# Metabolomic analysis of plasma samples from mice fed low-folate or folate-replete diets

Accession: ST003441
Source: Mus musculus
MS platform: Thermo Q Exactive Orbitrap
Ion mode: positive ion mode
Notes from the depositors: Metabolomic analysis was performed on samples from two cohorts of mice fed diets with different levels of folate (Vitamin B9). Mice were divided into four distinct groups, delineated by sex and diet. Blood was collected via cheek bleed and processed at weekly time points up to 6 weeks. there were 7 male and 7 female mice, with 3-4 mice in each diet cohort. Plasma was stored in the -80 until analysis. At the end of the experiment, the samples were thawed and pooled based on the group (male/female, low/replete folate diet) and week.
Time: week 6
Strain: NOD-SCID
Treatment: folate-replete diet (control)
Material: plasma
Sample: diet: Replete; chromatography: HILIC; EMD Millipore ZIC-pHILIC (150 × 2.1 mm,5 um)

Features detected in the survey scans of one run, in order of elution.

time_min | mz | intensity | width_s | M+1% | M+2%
3.82 | 135.107 | 2.1e5 | 32 | - | -
3.82 | 241.093 | 1.4e5 | 14 | - | -
3.82 | 830.412 | 8.9e4 | 6 | - | -
3.82 | 149.081 | 8.5e4 | 13 | - | -
3.82 | 546.355 | 7.5e4 | 12 | - | -
3.84 | 168.066 | 7.5e5 | 13 | 9 | -
3.84 | 150.055 | 5.6e5 | 16 | - | -
3.84 | 212.087 | 3.0e5 | 8 | - | -
3.84 | 124.039 | 2.5e5 | 19 | - | -
3.84 | 312.130 | 1.6e5 | 18 | - | -
3.84 | 92.083 | 1.3e5 | 20 | - | -
3.84 | 132.102 | 1.1e5 | 31 | - | -
3.84 | 180.088 | 9.2e4 | 19 | - | -
3.84 | 229.199 | 9.2e4 | 39 | - | -
3.84 | 336.180 | 8.2e4 | 32 | - | -
3.84 | 120.081 | 8.1e4 | 44 | - | -
3.86 | 98.071 | 3.6e5 | 7 | - | -
3.86 | 110.071 | 2.9e5 | 5 | - | -
3.86 | 122.071 | 2.2e5 | 7 | - | -
3.86 | 84.056 | 1.5e5 | 7 | - | -
3.86 | 212.175 | 1.4e5 | 20 | - | -
3.86 | 137.096 | 1.1e5 | 73 | - | -
3.86 | 163.098 | 1.1e5 | 8 | - | -
3.86 | 142.097 | 9.2e4 | 8 | - | -
3.86 | 92.676 | 9.0e4 | 12 | - | -
3.86 | 245.113 | 8.4e4 | 42 | - | -
3.86 | 380.173 | 7.7e4 | 20 | - | -
3.88 | 416.110 | 6.7e5 | 36 | 23 | 37
3.88 | 271.074 | 4.3e5 | 23 | - | -
3.88 | 229.155 | 3.1e5 | 38 | - | -
3.90 | 282.010 | 1.0e5 | 12 | - | -
3.90 | 814.686 | 9.8e4 | 42 | - | -
3.92 | 384.221 | 1.8e5 | 116 | - | -
3.92 | 202.017 | 1.2e5 | 8 | - | -
3.92 | 92.602 | 9.4e4 | 13 | - | -
3.92 | 830.086 | 9.3e4 | 17 | - | -
3.92 | 138.055 | 9.1e4 | 16 | - | -
3.94 | 135.107 | 2.0e5 | 37 | - | -
3.94 | 297.160 | 1.3e5 | 55 | - | -
3.94 | 126.091 | 1.1e5 | 56 | - | -
3.94 | 90.066 | 1.1e5 | 7 | - | -
3.94 | 189.123 | 9.9e4 | 57 | - | -
3.94 | 768.587 | 8.6e4 | 44 | - | -
3.94 | 98.984 | 7.8e4 | 20 | - | -
3.96 | 95.060 | 9.2e5 | 198 | - | -
3.96 | 172.133 | 8.8e5 | 198 | - | -
3.96 | 231.134 | 4.2e5 | 31 | - | -
3.96 | 151.097 | 2.6e5 | 6 | - | -
3.96 | 240.142 | 2.2e5 | 55 | - | -
3.96 | 125.082 | 2.0e5 | 6 | - | -
3.96 | 120.066 | 1.7e5 | 17 | - | -
3.96 | 195.069 | 1.3e5 | 20 | - | -
3.96 | 872.768 | 1.0e5 | 74 | - | -
3.96 | 415.144 | 9.8e4 | 36 | - | -
3.96 | 84.620 | 9.3e4 | 8 | - | -
3.96 | 143.154 | 7.6e4 | 42 | - | -
3.98 | 135.063 | 2.1e5 | 8 | - | -
3.98 | 430.380 | 1.1e5 | 21 | - | -
3.98 | 903.818 | 9.1e4 | 30 | - | -
4.00 | 209.102 | 1.8e5 | 33 | - | -
4.00 | 405.199 | 1.7e5 | 79 | - | -
4.00 | 92.676 | 1.0e5 | 12 | - | -
4.00 | 167.034 | 9.3e4 | 17 | - | -
4.00 | 276.180 | 8.4e4 | 18 | - | -
4.00 | 896.768 | 7.8e4 | 21 | - | -
4.02 | 169.061 | 4.1e5 | 27 | - | -
4.02 | 811.665 | 9.6e4 | 12 | - | -
4.04 | 257.981 | 4.0e5 | 14 | - | -
4.04 | 137.046 | 3.8e5 | 18 | - | -
4.04 | 188.071 | 1.8e5 | 14 | - | -
4.04 | 902.814 | 1.2e5 | 91 | - | -
4.04 | 253.093 | 1.2e5 | 18 | - | -
4.04 | 188.165 | 1.2e5 | 33 | - | -
4.04 | 144.102 | 9.7e4 | 14 | - | -
4.04 | 92.602 | 9.4e4 | 8 | - | -
4.04 | 84.620 | 9.1e4 | 8 | - | -
4.04 | 469.068 | 9.0e4 | 11 | - | -
4.04 | 222.079 | 9.0e4 | 17 | - | -
4.06 | 160.076 | 1.4e5 | 15 | - | -
4.06 | 690.616 | 1.2e5 | 46 | - | -
4.06 | 208.108 | 1.2e5 | 104 | - | -
4.06 | 90.066 | 1.1e5 | 11 | - | -
4.06 | 218.082 | 1.1e5 | 26 | - | -
4.06 | 254.102 | 1.0e5 | 18 | - | -
4.06 | 153.132 | 8.1e4 | 25 | - | -
4.08 | 206.081 | 9.0e5 | 15 | 12 | -
4.08 | 212.084 | 3.8e5 | 106 | - | -
4.08 | 876.798 | 2.5e5 | 91 | - | -
4.08 | 178.086 | 1.5e5 | 22 | - | -
4.08 | 900.798 | 1.5e5 | 46 | 58 | -
4.08 | 151.112 | 8.3e4 | 55 | - | -
4.10 | 239.139 | 1.1e6 | 177 | - | -
4.10 | 276.196 | 4.6e5 | 184 | - | -
4.10 | 365.207 | 4.5e5 | 191 | 25 | -
4.10 | 224.092 | 3.5e5 | 22 | - | -
4.10 | 212.087 | 3.4e5 | 26 | - | -
4.10 | 262.201 | 2.1e5 | 19 | - | -
4.10 | 156.102 | 1.7e5 | 31 | - | -
4.10 | 151.087 | 1.2e5 | 34 | - | -
4.10 | 162.022 | 9.6e4 | 27 | - | -
4.10 | 838.627 | 8.8e4 | 26 | - | -
4.10 | 152.082 | 8.7e4 | 19 | - | -
4.10 | 313.983 | 8.6e4 | 13 | - | -
4.10 | 830.744 | 8.5e4 | 18 | - | -
4.10 | 837.079 | 8.4e4 | 13 | - | -
4.10 | 175.087 | 7.6e4 | 13 | - | -
4.12 | 85.076 | 4.4e5 | 5 | - | -
4.12 | 261.144 | 3.3e5 | 31 | - | -
4.12 | 136.076 | 3.2e5 | 25 | - | -
4.12 | 190.107 | 2.3e5 | 49 | - | -
4.12 | 84.508 | 2.0e5 | 19 | - | -
4.12 | 875.787 | 1.7e5 | 70 | - | -
4.12 | 87.511 | 1.4e5 | 13 | - | -
4.12 | 136.087 | 1.3e5 | 22 | - | -
4.12 | 318.939 | 1.2e5 | 17 | - | -
4.12 | 273.955 | 1.1e5 | 11 | - | -
4.12 | 268.104 | 1.0e5 | 19 | - | -
4.12 | 84.056 | 8.5e4 | 12 | - | -
4.12 | 228.123 | 8.4e4 | 36 | - | -
4.12 | 189.087 | 7.9e4 | 14 | - | -
4.12 | 170.081 | 7.8e4 | 14 | - | -
4.14 | 137.082 | 1.2e5 | 5 | - | -
4.14 | 157.170 | 8.4e4 | 12 | - | -
4.14 | 864.575 | 7.7e4 | 17 | - | -
4.14 | 168.102 | 7.6e4 | 36 | - | -
4.15 | 197.129 | 7.3e5 | 24 | 11 | -
4.15 | 257.113 | 3.3e5 | 21 | - | -
4.15 | 182.081 | 1.7e5 | 24 | - | -
4.15 | 213.160 | 8.4e4 | 43 | - | -
4.17 | 383.217 | 7.4e5 | 184 | - | -
4.17 | 212.177 | 1.6e5 | 61 | - | -
4.17 | 139.075 | 1.0e5 | 46 | - | -
4.17 | 290.134 | 1.0e5 | 20 | - | -
4.19 | 87.510 | 1.2e5 | 12 | - | -
4.21 | 255.134 | 1.9e5 | 34 | - | -
4.21 | 261.121 | 1.2e5 | 69 | - | -
4.21 | 393.290 | 9.7e4 | 58 | - | -
4.21 | 394.189 | 9.6e4 | 57 | - | -
4.21 | 401.247 | 9.5e4 | 49 | - | -
4.21 | 225.123 | 8.3e4 | 25 | - | -
4.21 | 147.055 | 7.8e4 | 26 | - | -
4.23 | 172.097 | 5.5e5 | 26 | - | -
4.23 | 85.076 | 4.0e5 | 6 | - | -
4.23 | 227.103 | 1.6e5 | 42 | - | -
4.23 | 180.102 | 1.1e5 | 74 | - | -
4.23 | 898.782 | 1.1e5 | 62 | - | -
4.23 | 705.581 | 9.4e4 | 17 | - | -
4.23 | 811.664 | 8.9e4 | 32 | - | -
4.23 | 172.043 | 7.9e4 | 14 | - | -
4.25 | 112.051 | 4.4e5 | 19 | - | -
4.25 | 212.105 | 2.9e5 | 7 | - | -
4.25 | 212.101 | 1.9e5 | 18 | - | -
4.25 | 84.508 | 1.8e5 | 6 | - | -
4.25 | 258.108 | 1.7e5 | 17 | - | -
4.25 | 243.134 | 1.6e5 | 39 | - | -
4.25 | 89.618 | 1.0e5 | 11 | - | -
4.25 | 837.546 | 7.9e4 | 6 | - | -
4.27 | 135.107 | 2.4e5 | 17 | - | -
4.27 | 371.315 | 8.6e4 | 37 | - | -
4.27 | 92.676 | 8.0e4 | 10 | - | -
4.29 | 90.066 | 1.1e5 | 57 | - | -
4.29 | 188.038 | 7.8e4 | 14 | - | -
4.31 | 162.076 | 1.0e6 | 13 | 8 | -
4.31 | 166.097 | 7.0e5 | 254 | - | -
4.31 | 188.092 | 1.7e5 | 11 | - | -
4.31 | 180.077 | 9.6e4 | 19 | - | -
4.31 | 445.164 | 9.4e4 | 13 | - | -
4.31 | 746.568 | 7.8e4 | 30 | - | -
4.35 | 126.066 | 9.0e5 | 11 | - | -
4.35 | 455.213 | 1.3e5 | 37 | - | -
4.35 | 92.676 | 1.0e5 | 10 | - | -
4.35 | 244.118 | 7.7e4 | 15 | - | -
4.37 | 115.058 | 1.7e5 | 21 | - | -
4.37 | 87.511 | 1.2e5 | 17 | - | -
4.37 | 219.174 | 1.2e5 | 40 | - | -
4.37 | 176.153 | 1.0e5 | 14 | - | -
4.37 | 622.065 | 8.6e4 | 10 | - | -
4.37 | 97.040 | 8.5e4 | 48 | - | -
4.39 | 271.092 | 3.1e5 | 19 | - | -
4.39 | 92.602 | 1.0e5 | 12 | - | -
4.41 | 84.044 | 1.0e6 | 11 | - | -
4.41 | 212.081 | 1.6e5 | 10 | - | -
4.41 | 128.954 | 1.5e5 | 48 | - | -
4.41 | 199.108 | 1.4e5 | 29 | - | -
4.41 | 176.080 | 1.3e5 | 18 | - | -
4.41 | 804.068 | 1.2e5 | 28 | - | -
4.41 | 127.087 | 8.1e4 | 20 | - | -
4.43 | 176.084 | 3.5e5 | 10 | - | -
4.43 | 135.096 | 2.7e5 | 63 | - | -
4.43 | 176.038 | 1.9e5 | 19 | - | -
4.43 | 92.082 | 1.3e5 | 18 | - | -
4.43 | 100.112 | 1.3e5 | 27 | - | -
4.43 | 192.102 | 1.2e5 | 30 | - | -
4.43 | 126.055 | 1.1e5 | 46 | - | -
4.43 | 167.118 | 1.1e5 | 45 | - | -
4.45 | 136.062 | 3.2e5 | 18 | - | -
4.45 | 85.076 | 2.7e5 | 7 | - | -
4.45 | 151.098 | 1.8e5 | 5 | - | -
4.45 | 137.082 | 1.1e5 | 27 | - | -
4.45 | 242.113 | 9.8e4 | 23 | - | -
4.45 | 182.085 | 9.3e4 | 18 | - | -
4.45 | 167.101 | 9.2e4 | 68 | - | -
4.45 | 271.166 | 8.6e4 | 27 | - | -
4.45 | 195.088 | 8.6e4 | 44 | - | -
4.47 | 217.118 | 4.9e5 | 27 | 12 | -
4.47 | 135.144 | 1.2e5 | 10 | - | -
4.49 | 391.960 | 1.1e5 | 108 | - | -
4.49 | 175.108 | 9.0e4 | 19 | - | -
4.49 | 768.588 | 7.8e4 | 13 | - | -
4.49 | 215.103 | 7.6e4 | 18 | - | -
4.49 | 167.107 | 7.5e4 | 13 | - | -
4.51 | 160.097 | 3.2e5 | 33 | - | -
4.51 | 176.032 | 1.6e5 | 8 | - | -
4.51 | 112.076 | 1.4e5 | 32 | - | -
4.51 | 195.113 | 1.3e5 | 38 | - | -
4.51 | 212.110 | 1.3e5 | 12 | - | -
4.51 | 295.128 | 9.3e4 | 18 | - | -
4.51 | 152.057 | 9.3e4 | 10 | - | -
4.51 | 156.077 | 9.0e4 | 10 | - | -
4.53 | 115.087 | 3.9e5 | 7 | - | -
4.53 | 164.092 | 2.2e5 | 17 | - | -
4.55 | 139.042 | 2.8e5 | 14 | - | -
4.55 | 184.097 | 1.1e5 | 32 | - | -
4.55 | 160.069 | 1.0e5 | 23 | - | -
4.55 | 92.601 | 1.0e5 | 32 | - | -
4.55 | 254.069 | 8.6e4 | 21 | - | -
4.55 | 96.044 | 8.0e4 | 23 | - | -
4.55 | 170.118 | 7.9e4 | 27 | - | -
4.55 | 135.110 | 7.7e4 | 13 | - | -
4.57 | 171.076 | 5.3e5 | 30 | - | -
4.57 | 176.085 | 4.6e5 | 21 | - | -
4.57 | 135.097 | 2.4e5 | 14 | - | -
4.57 | 135.108 | 2.3e5 | 16 | - | -
4.57 | 210.134 | 1.7e5 | 14 | - | -
4.57 | 203.091 | 1.6e5 | 27 | - | -
4.57 | 135.143 | 1.4e5 | 40 | - | -
4.57 | 804.069 | 1.3e5 | 8 | - | -
4.57 | 98.984 | 9.3e4 | 7 | - | -
4.59 | 138.055 | 4.1e5 | 10 | - | -
4.59 | 116.115 | 1.3e5 | 103 | - | -
4.59 | 219.195 | 1.3e5 | 27 | - | -
4.59 | 87.175 | 9.5e4 | 21 | - | -
4.59 | 125.096 | 7.7e4 | 8 | - | -
4.61 | 176.084 | 5.1e5 | 21 | - | -
4.61 | 176.154 | 2.3e5 | 13 | - | -
4.61 | 85.028 | 2.3e5 | 18 | - | -
4.61 | 160.133 | 2.2e5 | 10 | - | -
4.61 | 114.098 | 1.7e5 | 14 | - | -
4.61 | 226.107 | 7.8e4 | 16 | - | -
4.63 | 131.034 | 5.2e5 | 19 | - | -
4.63 | 202.107 | 2.3e5 | 33 | - | -
4.63 | 186.076 | 2.1e5 | 19 | - | -
4.63 | 169.133 | 1.3e5 | 14 | - | -
4.63 | 119.090 | 1.0e5 | 26 | - | -
4.63 | 144.102 | 7.9e4 | 5 | - | -
4.65 | 158.081 | 3.7e5 | 33 | - | -
4.65 | 114.070 | 2.9e5 | 11 | - | -
4.65 | 220.056 | 2.3e5 | 23 | - | -
4.65 | 217.014 | 1.8e5 | 13 | - | -
4.65 | 190.098 | 1.6e5 | 114 | - | -
4.65 | 114.073 | 1.3e5 | 6 | - | -
4.65 | 186.185 | 1.1e5 | 25 | - | -
4.65 | 84.620 | 8.4e4 | 17 | - | -
4.67 | 325.154 | 7.5e5 | 16 | - | -
4.67 | 198.074 | 5.5e5 | 20 | - | -
4.67 | 242.100 | 2.4e5 | 21 | - | -
4.67 | 86.071 | 1.7e5 | 18 | - | -
4.67 | 117.052 | 1.3e5 | 13 | - | -
4.67 | 205.134 | 1.2e5 | 26 | - | -
4.67 | 186.160 | 1.0e5 | 21 | - | -
4.67 | 123.117 | 8.8e4 | 12 | - | -
4.67 | 387.179 | 8.7e4 | 10 | - | -
4.69 | 115.063 | 6.0e5 | 16 | - | -
4.69 | 138.055 | 4.2e5 | 10 | - | -
4.69 | 177.089 | 3.1e5 | 19 | - | -
4.69 | 230.144 | 2.8e5 | 6 | - | -
4.69 | 136.048 | 2.8e5 | 14 | - | -
4.69 | 329.005 | 2.5e5 | 151 | - | -
4.69 | 176.154 | 2.2e5 | 10 | - | -
4.69 | 116.079 | 1.8e5 | 17 | - | -
4.69 | 117.119 | 1.5e5 | 10 | - | -
4.69 | 130.123 | 1.4e5 | 15 | - | -
4.69 | 233.162 | 1.1e5 | 11 | - | -
4.69 | 153.091 | 7.9e4 | 53 | - | -
4.71 | 85.076 | 5.9e5 | 6 | - | -
4.71 | 227.125 | 4.9e5 | 11 | - | -
4.71 | 328.172 | 4.8e5 | 13 | - | -
4.71 | 118.082 | 4.0e5 | 14 | - | -
4.71 | 238.119 | 2.0e5 | 25 | - | -
4.71 | 97.076 | 1.8e5 | 18 | - | -
4.71 | 135.143 | 1.5e5 | 23 | - | -
4.71 | 331.002 | 1.1e5 | 49 | - | -
4.71 | 289.047 | 1.1e5 | 14 | - | -
4.71 | 213.160 | 8.7e4 | 8 | - | -
4.71 | 396.916 | 8.4e4 | 14 | - | -
4.73 | 339.141 | 6.2e5 | 14 | - | -
4.73 | 126.074 | 2.3e5 | 144 | - | -
4.73 | 114.099 | 2.0e5 | 8 | - | -
4.73 | 434.334 | 1.4e5 | 113 | - | -
4.73 | 100.039 | 1.3e5 | 16 | - | -
4.73 | 153.131 | 1.3e5 | 12 | - | -
4.73 | 296.149 | 9.7e4 | 25 | - | -
4.73 | 157.097 | 9.7e4 | 58 | - | -
4.73 | 191.169 | 9.5e4 | 8 | - | -
4.73 | 167.107 | 8.7e4 | 8 | - | -
4.75 | 101.060 | 9.4e5 | 463 | - | -
4.75 | 342.159 | 3.2e5 | 10 | - | -
4.75 | 446.121 | 1.6e5 | 51 | - | -
4.75 | 139.067 | 1.5e5 | 14 | - | -
4.75 | 292.065 | 1.4e5 | 10 | - | -
4.75 | 138.066 | 1.2e5 | 92 | - | -
4.75 | 366.210 | 1.1e5 | 14 | - | -
4.75 | 102.091 | 1.0e5 | 31 | - | -
4.75 | 137.108 | 8.5e4 | 18 | - | -
4.75 | 139.087 | 8.2e4 | 12 | - | -
4.77 | 184.058 | 1.2e5 | 13 | - | -
4.77 | 326.157 | 1.2e5 | 12 | - | -
4.79 | 830.746 | 1.5e5 | 10 | - | -
4.79 | 445.164 | 1.2e5 | 36 | - | -
4.79 | 167.034 | 1.1e5 | 31 | - | -
4.79 | 163.075 | 1.1e5 | 29 | - | -
4.79 | 137.046 | 9.8e4 | 10 | - | -
4.81 | 116.071 | 5.1e5 | 24 | - | -
4.81 | 135.097 | 3.1e5 | 10 | - | -
4.81 | 221.121 | 3.0e5 | 27 | - | -
4.81 | 437.170 | 2.3e5 | 11 | - | -
4.81 | 208.072 | 1.9e5 | 15 | - | -
4.81 | 84.508 | 1.9e5 | 33 | - | -
4.81 | 116.034 | 1.2e5 | 14 | - | -
4.81 | 115.075 | 1.1e5 | 14 | - | -
4.81 | 371.315 | 8.9e4 | 13 | - | -
4.83 | 112.050 | 9.4e5 | 17 | - | -
4.83 | 88.076 | 9.4e5 | 85 | - | -
4.83 | 168.069 | 8.4e5 | 5 | - | -
4.83 | 621.564 | 4.1e5 | 12 | - | -
4.83 | 193.083 | 3.0e5 | 14 | - | -
4.83 | 451.157 | 2.4e5 | 12 | - | -
4.83 | 134.027 | 2.3e5 | 19 | - | -
4.83 | 248.064 | 2.2e5 | 19 | - | -
4.83 | 176.071 | 9.8e4 | 11 | - | -
4.83 | 126.091 | 8.8e4 | 11 | - | -
4.83 | 212.164 | 8.1e4 | 10 | - | -
4.83 | 81.045 | 7.7e4 | 7 | - | -
4.85 | 215.139 | 5.0e5 | 36 | - | -
4.85 | 131.049 | 4.2e5 | 5 | - | -
4.85 | 212.105 | 3.4e5 | 14 | - | -
4.85 | 193.134 | 3.1e5 | 185 | - | -
4.85 | 175.090 | 1.2e5 | 81 | - | -
4.85 | 182.030 | 1.1e5 | 13 | - | -
4.87 | 241.154 | 4.1e5 | 34 | - | -
4.87 | 120.075 | 2.7e5 | 21 | - | -
4.87 | 171.063 | 1.8e5 | 13 | - | -
4.87 | 840.397 | 1.5e5 | 18 | - | -
4.87 | 136.076 | 9.7e4 | 12 | - | -
4.89 | 213.113 | 1.7e5 | 43 | - | -
4.91 | 149.081 | 8.5e5 | 14 | - | -
4.91 | 131.049 | 8.2e5 | 5 | - | -
4.91 | 181.053 | 6.7e5 | 17 | 14 | -
4.91 | 83.060 | 5.5e5 | 5 | - | -
4.91 | 144.138 | 5.4e5 | 19 | - | -
4.91 | 90.055 | 1.4e5 | 41 | - | -
4.91 | 182.085 | 1.3e5 | 11 | - | -
4.91 | 109.076 | 1.2e5 | 9 | - | -
4.91 | 280.121 | 1.1e5 | 11 | - | -
4.93 | 152.047 | 5.8e5 | 22 | - | -
4.93 | 113.060 | 3.8e5 | 18 | - | -
4.93 | 166.093 | 3.6e5 | 11 | - | -
4.93 | 298.114 | 2.9e5 | 24 | - | -
4.93 | 830.084 | 2.1e5 | 15 | - | -
4.93 | 161.096 | 1.1e5 | 13 | - | -
4.93 | 346.132 | 1.0e5 | 13 | - | -
4.93 | 246.134 | 1.0e5 | 9 | - | -
4.93 | 87.062 | 9.8e4 | 19 | - | -
4.93 | 97.040 | 9.3e4 | 24 | - | -
4.93 | 261.121 | 8.4e4 | 7 | - | -
4.93 | 242.158 | 8.0e4 | 8 | - | -
4.95 | 146.118 | 7.5e5 | 12 | - | -
4.95 | 165.114 | 5.5e5 | 286 | - | -
4.95 | 313.176 | 3.6e5 | 176 | - | -
4.95 | 400.244 | 3.6e5 | 183 | - | -
4.95 | 166.029 | 2.0e5 | 8 | - | -
4.95 | 154.044 | 1.7e5 | 27 | - | -
4.95 | 129.143 | 1.6e5 | 9 | - | -
4.95 | 121.065 | 1.4e5 | 16 | - | -
4.95 | 211.169 | 1.3e5 | 12 | - | -
4.95 | 87.175 | 1.2e5 | 17 | - | -
4.95 | 84.620 | 1.2e5 | 19 | - | -
4.95 | 203.184 | 1.0e5 | 32 | - | -
4.95 | 773.586 | 1.0e5 | 8 | - | -
4.95 | 746.568 | 9.6e4 | 8 | - | -
4.95 | 139.076 | 8.8e4 | 24 | - | -
4.95 | 212.077 | 8.5e4 | 11 | - | -
4.95 | 186.160 | 8.4e4 | 8 | - | -
4.95 | 171.109 | 7.7e4 | 30 | - | -
4.97 | 190.086 | 4.3e5 | 20 | - | -
4.97 | 166.107 | 3.5e5 | 15 | - | -
4.97 | 120.115 | 3.2e5 | 19 | - | -
4.97 | 166.142 | 3.2e5 | 8 | - | -
4.97 | 163.042 | 2.9e5 | 20 | - | -
4.97 | 120.087 | 2.2e5 | 20 | - | -
